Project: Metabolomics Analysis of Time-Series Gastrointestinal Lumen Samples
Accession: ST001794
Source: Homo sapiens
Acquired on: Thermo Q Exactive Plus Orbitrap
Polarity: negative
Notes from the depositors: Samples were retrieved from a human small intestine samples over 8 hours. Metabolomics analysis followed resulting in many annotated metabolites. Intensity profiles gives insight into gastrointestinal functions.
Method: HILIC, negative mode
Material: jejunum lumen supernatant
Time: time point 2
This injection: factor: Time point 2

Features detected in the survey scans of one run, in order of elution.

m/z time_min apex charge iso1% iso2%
374.211 6.12 7.7e4 - - -
116.927 6.14 4.8e5 - - -
129.018 6.14 5.9e4 - - -
146.937 6.14 2.4e5 - - -
115.919 6.14 1.3e5 - - -
240.910 6.15 1.2e5 - - -
217.029 6.15 1.0e5 - - -
179.055 6.15 6.8e4 - - -
116.927 6.15 4.9e5 - - -
84.007 6.17 9.9e4 - - -
239.043 6.18 1.3e5 - - -
158.845 6.18 9.1e4 - - -
203.066 6.18 7.1e4 - - -
116.927 6.18 5.1e5 - - -
61.987 6.18 4.0e5 - - -
215.031 6.18 3.2e5 - - -
140.984 6.18 1.4e5 - - -
84.007 6.19 9.4e4 - - -
375.103 6.19 5.7e4 1 17 -
365.074 6.19 9.5e4 - - -
220.852 6.19 5.7e4 - - -
140.984 6.20 1.5e5 - - -
116.927 6.20 5.0e5 - - -
164.835 6.21 4.2e5 - - -
376.223 6.21 2.9e5 1 21 4
185.055 6.21 1.5e5 - - -
125.034 6.21 9.5e4 - - -
84.007 6.22 9.9e4 - - -
98.905 6.23 6.7e4 - - -
146.937 6.24 2.1e5 - - -
65.013 6.25 1.9e5 - - -
146.937 6.26 2.2e5 1 4 -
464.300 6.27 1.9e5 1 32 -
94.923 6.29 1.4e5 - - -
514.283 6.29 1.0e5 1 25 -
116.927 6.30 5.0e5 - - -
65.013 6.30 1.4e5 - - -
115.919 6.30 1.2e5 - - -
406.233 6.30 8.9e4 - - -
164.835 6.30 4.0e5 - - -
84.007 6.30 8.7e4 - - -
116.024 6.30 8.7e4 - - -
140.984 6.31 1.5e5 - - -
286.911 6.31 9.4e4 - - -
311.103 6.32 1.3e5 1 24 -
142.024 6.32 7.6e4 - - -
399.114 6.32 6.2e4 1 21 -
116.927 6.32 5.2e5 - - -
389.086 6.32 1.4e5 1 17 30
157.035 6.32 1.2e5 - - -
115.919 6.32 1.2e5 - - -
364.200 6.33 1.7e5 1 17 36
65.013 6.33 1.4e5 - - -
140.984 6.33 1.6e5 - - -
277.155 6.34 1.2e5 1 15 -
365.074 6.34 1.1e5 1 10 29
65.013 6.35 1.6e5 - - -
375.103 6.35 5.7e4 1 16 -
203.066 6.35 5.6e4 - - -
75.007 6.35 8.5e4 - - -
104.952 6.35 7.0e4 - - -
119.015 6.35 5.7e4 - - -
550.269 6.35 5.3e4 - - -
367.102 6.36 1.3e5 - - -
87.007 6.36 1.1e5 - - -
196.993 6.36 6.5e4 - - -
316.165 6.36 6.0e4 1 21 -
184.079 6.37 3.2e5 1 9 -
172.956 6.37 2.6e5 - - -
165.021 6.37 1.2e5 - - -
210.027 6.37 1.1e5 1 8 65
84.007 6.37 1.0e5 - - -
218.962 6.37 6.5e4 - - -
146.937 6.37 2.0e5 - - -
287.053 6.37 1.5e5 1 10 28
65.013 6.37 1.3e5 - - -
191.055 6.37 1.3e5 1 10 -
174.050 6.37 1.0e5 - - -
253.092 6.37 8.0e4 - - -
128.958 6.37 5.8e4 - - -
140.984 6.38 1.6e5 - - -
209.067 6.38 5.3e4 - - -
115.919 6.38 1.4e5 - - -
146.937 6.38 2.1e5 - - -
289.069 6.39 3.3e5 1 11 30
170.995 6.39 1.9e5 1 4 6
445.244 6.39 1.4e5 1 25 -
129.018 6.40 5.6e4 - - -
116.927 6.41 4.8e5 - - -
365.074 6.41 7.9e4 1 14 33
65.013 6.41 1.7e5 - - -
392.218 6.42 2.1e5 1 24 5
94.923 6.42 1.6e5 - - -
185.021 6.43 1.1e5 - - -
92.926 6.44 2.5e5 - - -
164.835 6.44 3.8e5 - - -
146.937 6.44 1.9e5 - - -
140.984 6.45 1.4e5 - - -
261.127 6.45 6.7e4 1 14 -
94.923 6.46 1.8e5 - - -
92.926 6.47 2.6e5 - - -
146.937 6.47 1.9e5 - - -
239.043 6.48 3.4e5 - - -
241.040 6.48 1.1e5 1 10 -
445.244 6.48 6.2e4 - - -
140.984 6.50 1.5e5 - - -
326.207 6.52 5.2e5 1 16 2
362.184 6.52 5.9e4 - - -
61.987 6.53 3.8e5 - - -
140.984 6.53 1.3e5 - - -
117.927 6.53 7.1e4 - - -
115.919 6.54 1.3e5 - - -
389.086 6.55 2.0e5 1 16 33
399.114 6.55 8.1e4 1 15 -
655.287 6.56 8.1e4 1 40 -
140.984 6.56 1.4e5 - - -
104.952 6.57 9.0e4 - - -
181.035 6.57 6.3e4 - - -
92.926 6.58 2.6e5 - - -
115.919 6.58 1.2e5 - - -
98.905 6.58 5.3e4 - - -
164.835 6.58 4.5e5 - - -
94.923 6.58 1.9e5 - - -
87.007 6.58 9.0e4 - - -
387.203 6.58 5.4e4 1 29 -
104.952 6.59 9.2e4 - - -
136.908 6.59 5.7e4 - - -
75.007 6.60 8.1e4 - - -
314.207 6.60 1.9e5 1 15 -
239.043 6.61 2.4e5 - - -
150.041 6.61 1.5e5 - - -
241.040 6.61 8.2e4 - - -
65.013 6.61 1.6e5 - - -
344.218 6.63 5.4e4 1 20 -
142.024 6.64 2.5e5 - - -
421.187 6.64 1.0e5 1 23 -
203.066 6.64 3.7e5 - - -
189.050 6.64 1.2e5 - - -
225.027 6.64 5.5e4 - - -
99.018 6.65 9.3e4 - - -
142.024 6.65 2.8e5 1 6 -
457.081 6.65 1.1e5 1 17 -
97.003 6.65 1.0e5 - - -
229.033 6.65 8.6e4 - - -
140.009 6.65 1.9e5 - - -
104.952 6.65 8.7e4 - - -
291.032 6.65 7.2e4 - - -
285.995 6.65 5.5e4 - - -
65.013 6.69 1.6e5 - - -
166.016 6.69 6.7e4 - - -
104.952 6.69 9.6e4 - - -
75.007 6.69 8.4e4 - - -
116.024 6.69 8.3e4 1 5 -
115.919 6.70 1.4e5 - - -
250.981 6.70 1.0e5 - - -
129.018 6.70 6.0e4 - - -
314.207 6.71 3.2e5 1 17 -
146.937 6.71 1.5e5 - - -
365.074 6.74 2.8e5 1 15 32
375.103 6.74 6.7e4 1 24 -
139.025 6.74 9.3e4 - - -
412.186 6.74 8.2e4 1 24 -
522.238 6.74 5.7e4 1 26 -
146.937 6.74 1.4e5 - - -
115.919 6.75 1.5e5 - - -
300.192 6.76 1.7e5 1 15 -
65.013 6.76 1.3e5 - - -
232.923 6.76 9.8e4 - - -
273.890 6.77 7.3e4 - - -
209.933 6.78 9.3e4 - - -
183.015 6.78 8.5e4 - - -
194.904 6.78 8.4e4 - - -
84.007 6.78 6.5e4 - - -
129.018 6.78 5.8e4 - - -
102.955 6.78 2.9e5 - - -
288.908 6.78 8.0e4 - - -
130.956 6.78 6.8e4 - - -
210.930 6.79 3.7e5 - - -
286.911 6.79 1.7e5 - - -
173.003 6.79 1.6e5 1 4 37
104.952 6.80 1.0e5 - - -
170.869 6.80 1.6e5 - - -
126.879 6.80 1.1e5 - - -
170.832 6.80 1.1e5 - - -
172.866 6.80 8.8e4 - - -
168.835 6.80 7.9e4 - - -
172.829 6.80 6.1e4 - - -
128.876 6.80 6.0e4 - - -
315.832 6.80 4.5e5 1 12 66
169.833 6.80 2.1e5 - - -
167.835 6.80 1.8e5 - - -
171.830 6.80 1.0e5 - - -
321.902 6.80 9.1e4 - - -
187.860 6.80 7.9e4 - - -
357.879 6.80 7.8e4 - - -
297.822 6.80 6.3e4 - - -
319.826 6.80 5.6e4 - - -
261.891 6.81 2.2e5 - - -
221.902 6.82 5.1e5 - - -
177.911 6.82 1.8e5 - - -
150.885 6.82 1.7e5 - - -
223.899 6.82 1.7e5 - - -
229.155 6.82 1.6e5 - - -
152.882 6.82 1.6e5 - - -
179.839 6.82 8.8e4 - - -
210.841 6.82 7.9e4 - - -
222.901 6.82 6.6e4 1 14 -
215.867 6.82 6.3e4 - - -
179.909 6.82 6.0e4 - - -
268.800 6.82 6.0e4 - - -
208.844 6.82 5.8e4 - - -
128.998 6.82 5.7e4 - - -
154.879 6.82 5.6e4 - - -
213.870 6.82 5.6e4 - - -
205.838 6.82 4.8e5 - - -
207.835 6.82 4.4e5 - - -
256.821 6.82 3.5e5 - - -
219.844 6.82 3.4e5 - - -
253.826 6.82 3.0e5 - - -
258.818 6.82 3.0e5 1 15 33
172.841 6.82 2.3e5 1 20 88
221.841 6.82 2.2e5 - - -
96.920 6.82 2.0e5 - - -
72.941 6.82 1.9e5 - - -
261.812 6.82 1.7e5 - - -
232.853 6.82 1.6e5 - - -
65.013 6.82 1.6e5 - - -
297.868 6.82 1.5e5 - - -
263.888 6.82 1.4e5 - - -
209.832 6.82 1.4e5 - - -
299.865 6.82 1.3e5 - - -
116.002 6.82 1.2e5 - - -
119.906 6.82 1.2e5 - - -
125.871 6.82 1.0e5 - - -
234.850 6.82 9.8e4 - - -
108.900 6.82 9.7e4 - - -
211.873 6.82 9.1e4 - - -
181.836 6.82 7.6e4 - - -
327.134 6.82 7.6e4 - - -
417.213 6.82 7.1e4 - - -
117.999 6.82 7.0e4 - - -
196.876 6.82 7.0e4 - - -
163.896 6.82 7.0e4 - - -
176.835 6.82 6.9e4 - - -
127.869 6.82 6.3e4 - - -
182.870 6.82 6.0e4 - - -
110.897 6.82 5.6e4 - - -
166.834 6.83 5.1e5 - - -
158.845 6.83 4.2e5 - - -
161.841 6.83 3.7e5 1 10 12
70.944 6.83 3.1e5 - - -
159.844 6.83 2.3e5 1 20 28
213.878 6.83 2.3e5 - - -
168.831 6.83 2.1e5 - - -
451.197 6.83 1.7e5 1 25 11
189.050 6.83 1.6e5 - - -
80.973 6.83 8.7e4 - - -
123.900 6.83 8.3e4 - - -
215.876 6.83 8.2e4 - - -
165.835 6.83 7.3e4 - - -
314.207 6.84 4.4e5 1 18 -
100.932 6.84 3.9e5 - - -
350.184 6.84 3.8e5 1 13 32
116.927 6.84 2.4e5 - - -
154.867 6.84 1.2e5 - - -
288.907 6.84 1.0e5 - - -
212.926 6.84 8.3e4 - - -
151.873 6.84 6.8e4 - - -
156.864 6.84 6.4e4 - - -
101.932 6.84 5.8e4 - - -
74.939 6.84 5.7e4 - - -
187.036 6.84 5.3e4 - - -
210.930 6.84 4.8e5 - - -
191.815 6.84 2.3e5 - - -
172.956 6.84 1.8e5 - - -
236.928 6.84 1.8e5 - - -
286.911 6.84 1.6e5 - - -
209.933 6.84 1.2e5 - - -
312.907 6.84 1.2e5 1 21 43
194.904 6.84 1.2e5 - - -
238.925 6.84 7.4e4 - - -
174.952 6.84 7.4e4 - - -
276.977 6.84 6.9e4 - - -
268.900 6.84 6.4e4 - - -
200.952 6.84 6.0e4 - - -
232.924 6.84 5.9e4 - - -
330.918 6.85 1.3e5 1 33 46
300.192 6.85 7.9e4 1 24 -
336.168 6.85 5.7e4 - - -
365.074 6.85 1.2e5 1 20 31
70.945 6.86 2.4e5 - - -
136.890 6.86 2.7e5 - - -
198.953 6.86 1.1e5 - - -
135.893 6.86 1.0e5 1 4 30
82.970 6.87 1.9e5 - - -
132.922 6.87 9.7e4 - - -
80.973 6.87 3.8e5 - - -
334.176 6.87 1.3e5 1 22 -
370.152 6.87 7.7e4 1 17 37
252.941 6.87 7.1e4 - - -
115.919 6.88 1.7e5 - - -
89.023 6.89 2.5e5 - - -
100.932 6.89 3.5e5 - - -
286.911 6.90 1.4e5 - - -
157.861 6.90 1.2e5 - - -
156.864 6.90 7.7e4 - - -
134.893 6.90 5.2e5 - - -
288.907 6.90 9.2e4 - - -
212.926 6.90 7.6e4 - - -
180.858 6.90 5.4e4 - - -
277.122 6.90 7.4e4 - - -
219.844 6.91 3.9e5 - - -
256.821 6.91 3.7e5 - - -
330.202 6.91 2.8e5 1 17 -
221.841 6.91 2.7e5 - - -
72.942 6.91 2.3e5 - - -
315.832 6.91 2.3e5 1 16 69
261.127 6.91 2.0e5 1 11 -
366.179 6.91 1.9e5 1 18 41
96.968 6.91 1.8e5 - - -
232.852 6.91 1.5e5 - - -
116.002 6.91 1.4e5 - - -
154.848 6.91 1.2e5 - - -
156.846 6.91 1.2e5 - - -
119.906 6.91 9.8e4 - - -
78.957 6.91 8.1e4 - - -
163.896 6.91 5.7e4 - - -
64.454 6.91 5.7e4 - - -
146.865 6.91 5.4e4 - - -
132.945 6.91 5.3e4 - - -
258.818 6.92 3.9e5 1 14 31
116.927 6.92 3.5e5 - - -
253.826 6.92 3.3e5 - - -
261.812 6.92 2.4e5 - - -
96.920 6.92 2.3e5 - - -
299.865 6.92 1.7e5 - - -
150.885 6.92 1.7e5 - - -
152.882 6.92 1.4e5 - - -
234.850 6.92 1.0e5 - - -
373.187 6.92 7.8e4 - - -
108.900 6.92 7.6e4 - - -
196.876 6.92 6.2e4 - - -
301.862 6.92 5.7e4 - - -
63.955 6.92 5.5e4 - - -
172.841 6.92 2.8e5 1 16 103
209.832 6.92 2.3e5 - - -
177.911 6.92 2.1e5 - - -
223.899 6.92 1.9e5 - - -
181.836 6.92 1.7e5 - - -
179.839 6.92 1.7e5 - - -
451.231 6.92 1.4e5 - - -
125.871 6.92 1.4e5 - - -
415.255 6.92 1.3e5 1 17 -
176.835 6.92 1.1e5 - - -
117.999 6.92 9.6e4 - - -
211.873 6.92 9.2e4 - - -
127.869 6.92 8.5e4 - - -
161.848 6.92 7.9e4 - - -
183.833 6.92 6.8e4 - - -
191.018 6.92 6.7e4 - - -
179.909 6.92 6.5e4 - - -
110.897 6.92 5.7e4 - - -
193.814 6.93 3.5e5 - - -
504.222 6.93 7.2e4 - - -
213.870 6.93 6.2e4 - - -
215.867 6.94 7.1e4 - - -
87.007 6.94 9.5e4 - - -
198.807 6.95 1.6e5 - - -
370.152 6.95 1.3e5 1 19 37
171.830 6.95 8.8e4 - - -
147.901 6.95 5.8e4 - - -
222.901 6.95 5.2e4 - - -
348.192 6.95 2.7e5 1 19 -
334.176 6.95 2.5e5 1 17 -
384.168 6.95 1.6e5 1 19 28
123.900 6.95 1.2e5 - - -
169.832 6.96 1.6e5 - - -
167.835 6.96 1.5e5 - - -
268.800 6.96 7.0e4 - - -
208.844 6.96 5.3e4 - - -
315.832 6.96 2.6e5 1 13 73
215.875 6.96 9.4e4 - - -
330.918 6.96 5.3e4 - - -
210.841 6.97 6.5e4 - - -
319.826 6.97 5.5e4 - - -
261.891 6.97 2.4e5 1 8 73
297.868 6.97 1.7e5 1 12 -
203.081 6.97 1.6e5 - - -
327.049 6.98 5.9e4 - - -
211.132 6.98 4.2e5 1 12 -
269.090 6.98 1.1e5 1 13 33
210.125 6.98 1.0e5 - - -
314.207 6.99 5.2e5 1 17 -
213.878 6.99 2.4e5 - - -
75.007 6.99 1.4e5 - - -
182.030 6.99 1.0e5 - - -
177.902 6.99 7.1e4 - - -
279.119 6.99 6.3e4 - - -
116.927 7.00 5.0e5 - - -
164.070 7.00 4.3e5 1 9 -
